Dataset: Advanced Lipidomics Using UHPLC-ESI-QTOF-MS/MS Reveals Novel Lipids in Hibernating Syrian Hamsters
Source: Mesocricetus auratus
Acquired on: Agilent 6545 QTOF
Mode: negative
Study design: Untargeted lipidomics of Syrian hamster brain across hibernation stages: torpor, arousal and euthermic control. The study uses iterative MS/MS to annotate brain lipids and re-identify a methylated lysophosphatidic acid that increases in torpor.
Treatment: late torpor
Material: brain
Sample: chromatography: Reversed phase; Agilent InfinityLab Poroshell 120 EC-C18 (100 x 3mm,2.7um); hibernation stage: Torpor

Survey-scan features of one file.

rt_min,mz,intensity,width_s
12.06,722.630,2.6e4,3
12.06,776.615,2.5e4,103
12.06,636.593,1.7e4,3
12.06,725.604,1.7e4,3
12.06,699.588,1.4e4,3
12.06,696.609,1.4e4,3
12.06,955.708,1.4e4,2
12.06,698.586,1.3e4,3
12.07,980.017,5.7e5,882
12.07,421.297,1.4e4,193
12.07,706.634,2.1e4,3
12.07,651.604,1.7e4,3
12.08,874.701,7.9e4,3
12.08,850.654,6.2e4,2
12.08,956.704,2.4e4,3
12.09,814.678,2.8e5,3
12.09,877.673,6.1e4,3
12.09,451.451,2.7e4,5
12.09,928.670,1.3e4,3
12.09,705.567,1.2e4,3
12.10,756.591,1.7e5,4
12.10,852.692,6.1e4,3
12.10,838.594,3.4e4,4
12.10,920.597,1.2e4,5
12.10,912.713,1.1e4,3
12.10,915.689,1.0e4,3
12.11,826.679,1.5e6,3
12.11,886.700,3.1e5,3
12.11,889.675,3.1e5,3
12.11,862.655,2.1e5,3
12.11,968.702,9.3e4,3
12.11,940.670,5.5e4,3
12.11,908.680,3.6e4,3
12.11,986.660,2.0e4,3
12.11,1584.275,1.9e4,2
12.11,958.628,1.7e4,3
12.11,910.700,8.7e3,2
12.12,782.606,3.2e4,4
12.12,1050.704,2.3e4,4
12.12,1072.686,1.4e4,4
12.12,990.682,1.3e4,4
12.12,637.540,1.2e4,4
12.13,663.556,1.1e4,3
12.13,381.372,9.3e3,25
12.14,655.551,7.3e4,3
12.14,775.612,4.2e4,104
12.15,858.703,1.7e4,3
12.15,277.183,9.5e3,386
12.16,681.568,3.1e5,3
12.16,657.523,2.0e4,3
12.16,896.718,9.3e3,3
12.17,873.680,3.2e4,3
12.17,638.608,1.2e4,4
12.17,870.705,2.0e5,3
12.17,810.683,4.6e4,3
12.17,846.659,3.7e4,3
12.17,952.706,2.0e4,3
12.17,708.587,1.1e4,4
12.18,706.637,2.4e6,3
12.18,709.612,2.8e5,3
12.18,682.590,1.6e5,2
12.18,646.614,6.8e4,3
12.18,730.646,1.1e4,3
12.18,930.885,8.7e3,4
12.19,680.620,1.8e5,3
12.19,760.607,9.5e4,3
12.19,778.572,1.5e4,2
12.19,806.596,1.3e4,4
12.19,656.572,1.1e4,2
12.19,902.853,8.2e3,3
12.21,854.708,8.5e3,5
12.22,828.694,4.5e5,3
12.22,888.715,1.2e5,3
12.22,864.670,9.8e4,3
12.22,891.689,9.2e4,3
12.22,970.717,4.0e4,3
12.22,942.685,1.6e4,3
12.22,910.695,1.4e4,3
12.22,1052.720,1.4e4,3
12.22,1074.701,1.0e4,3
12.22,857.671,2.0e4,3
12.23,831.656,4.0e4,3
12.23,840.693,3.4e4,3
12.23,395.388,1.1e4,29
12.23,834.632,1.0e4,3
12.23,876.670,9.9e3,2
12.23,903.688,8.5e3,4
12.23,807.604,8.4e3,6
12.25,1028.769,1.6e4,3
12.27,872.720,1.1e5,3
12.27,848.675,3.8e4,3
12.27,875.695,3.4e4,2
12.27,812.697,2.5e4,3
12.27,954.722,1.1e4,3
12.27,964.773,8.7e3,3
12.28,465.466,1.9e4,4
12.29,711.625,2.6e4,3
12.29,684.606,1.3e4,3
12.30,708.651,1.7e5,3
12.30,762.622,1.2e4,3
12.30,685.609,9.2e3,3
12.31,682.634,2.4e4,3
12.32,1004.768,1.3e4,3
12.32,720.651,4.7e4,3
12.32,723.625,9.6e3,3
12.33,694.635,6.5e4,3
12.33,726.660,1.6e4,3
12.33,697.610,1.5e4,3
12.33,664.623,9.6e3,3
12.35,842.708,9.5e3,3
12.36,854.708,1.4e4,3
12.37,784.622,2.6e4,4
12.40,665.572,2.1e4,4
12.40,691.587,1.8e4,4
12.42,683.582,2.7e4,3
12.43,709.598,6.0e4,4
12.43,735.614,9.4e3,4
12.44,1056.799,1.5e4,3
12.46,696.650,8.7e3,4
12.47,734.666,1.1e4,3
12.47,992.804,8.6e3,4
12.47,479.482,2.0e4,4
12.47,666.639,1.0e4,3
12.48,708.651,1.1e5,3
12.48,711.625,2.3e4,3
12.48,684.605,1.1e4,3
12.52,1032.799,1.3e4,3
12.55,982.784,1.0e4,3
12.61,710.666,1.7e4,3
12.67,493.498,1.0e4,5
12.69,693.603,1.8e4,5
12.69,966.789,9.9e3,3
12.73,737.629,1.5e4,5
12.87,507.513,8.7e3,5
12.94,738.697,8.5e3,5
12.95,782.723,8.6e3,5
12.97,717.587,8.4e3,141
12.98,778.590,1.0e4,84
14.89,311.167,1.6e4,345
15.25,325.183,1.9e4,345
15.73,256.235,2.4e4,422
15.77,339.199,1.4e4,343
17.59,223.019,8.3e3,351
17.94,100.933,7.0e4,345
17.94,387.025,2.0e4,344
17.95,141.016,8.1e4,352
17.95,469.027,1.8e4,337
17.95,305.022,1.5e4,345
17.96,593.019,1.7e4,301
17.96,511.016,1.7e4,330
17.96,675.022,1.1e4,297
17.96,799.012,1.1e4,275
17.96,347.010,9.4e3,340
17.99,122.969,6.2e4,4
17.99,119.924,1.0e4,6
18.00,118.924,9.6e4,6
18.01,127.054,3.6e4,3
18.01,126.058,8.9e3,3
18.04,152.992,1.4e4,3
18.06,102.976,2.0e4,6
